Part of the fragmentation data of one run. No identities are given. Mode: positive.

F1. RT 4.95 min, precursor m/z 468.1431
other peaks: 126.011	169.034	182.043	358.211	397.190	434.164	466.145	468.144 | main peaks: 394.190	395.194	396.188	430.168	431.171	432.165	433.167

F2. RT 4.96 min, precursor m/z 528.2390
other peaks: 102.062	144.078	397.261	398.259	424.257	435.239	436.232	461.237	463.234	469.218	492.260	496.211	498.209	528.238 | main peaks: 162.091	396.260	432.238	433.241	434.235	460.235	462.230	468.215	470.213

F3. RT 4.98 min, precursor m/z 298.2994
other peaks: 88.045	102.062	158.133	229.220 | main peaks: 228.217	298.299

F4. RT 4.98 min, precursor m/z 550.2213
other peaks: 142.099	223.047	224.151	225.027	284.999	299.050	355.060	397.261	398.258	435.237	436.235	478.266	479.267	480.267	515.245	547.359 | main peaks: 396.260	432.238	433.241	434.236	514.244	516.239

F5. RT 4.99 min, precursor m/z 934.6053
other peaks: 196.075	518.354	533.354	534.354	619.379 | main peaks: 206.134	210.131	220.150	224.148	264.143	278.122	333.242	377.197	391.215	391.250	392.257	419.246	433.262	434.266	447.277	504.298	520.262	560.365	561.369	576.323	618.372	620.385	636.383	648.383	664.380	665.381	666.395	888.603	931.640	932.630	934.598

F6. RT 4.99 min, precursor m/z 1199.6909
other peaks: 196.114	211.135	224.148	225.150	355.250	385.264	524.368	602.382	604.355	605.353	618.374	619.372	620.389	634.401	636.328	637.327	638.330	655.346	658.307	676.320	677.325	751.465	790.394	845.528	918.505	1030.580	1153.677	1154.687	1158.667	1159.670	1171.693	1172.707	1173.708	1197.770 | main peaks: 210.131	1199.690

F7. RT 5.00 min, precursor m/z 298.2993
other peaks: 88.045	102.062	116.080	144.117	158.132	229.220	256.252 | main peaks: 228.217	298.300

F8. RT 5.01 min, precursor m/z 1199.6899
other peaks: 196.116	211.134	224.148	225.153	355.249	385.262	524.367	594.406	602.381	604.358	605.361	618.372	619.381	620.385	636.328	637.328	638.336	658.309	659.316	676.326	677.324	751.459	791.400	917.497	1030.578	1031.585	1140.663	1153.680	1154.690	1158.671	1159.670	1171.688	1172.697	1197.770 | main peaks: 210.131	1199.690

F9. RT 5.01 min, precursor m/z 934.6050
other peaks: 322.140	391.213	504.300	519.341	520.263	563.314	578.374	619.377	931.638 | main peaks: 206.134	210.132	220.151	224.148	264.144	278.124	333.242	377.196	391.249	392.258	419.246	433.263	434.263	447.279	560.365	561.369	576.326	618.372	620.384	636.384	648.384	664.380	665.379	666.393	888.598	932.633	934.600

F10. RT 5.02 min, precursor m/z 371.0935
other peaks: 83.054	88.082	91.026	97.071	100.046	147.046	149.022	167.031	169.015	226.026	250.955	267.988	269.964	281.043	283.019	286.997	287.998	300.051	301.050	303.012	304.008	350.333	355.066	368.414 | main peaks: 73.014	266.986	268.967	284.998	285.997	296.282	299.050

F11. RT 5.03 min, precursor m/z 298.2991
other peaks: 88.045	102.062	116.079	172.149	229.220 | main peaks: 228.216	298.299

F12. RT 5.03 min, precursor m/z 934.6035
other peaks: 322.140	419.245	504.298	518.354	636.386 | main peaks: 153.017	206.096	206.134	210.131	220.151	224.148	264.143	278.123	333.243	377.197	391.214	391.249	392.256	433.262	434.266	447.278	519.341	520.261	560.364	561.366	563.315	576.324	618.374	620.389	648.384	664.379	665.381	666.391	888.597	931.643	934.603

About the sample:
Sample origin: Moorena bouillonii
Mass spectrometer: impact HD
Setting: Paracel Islands
Shrimp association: shrimp
Latitude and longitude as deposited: 16.85 N, 112.35 E
Material: cyanobacterial biomass
Extract: dichloromethane-methanol (2:1)
Project: Moorena bouillonii extracts
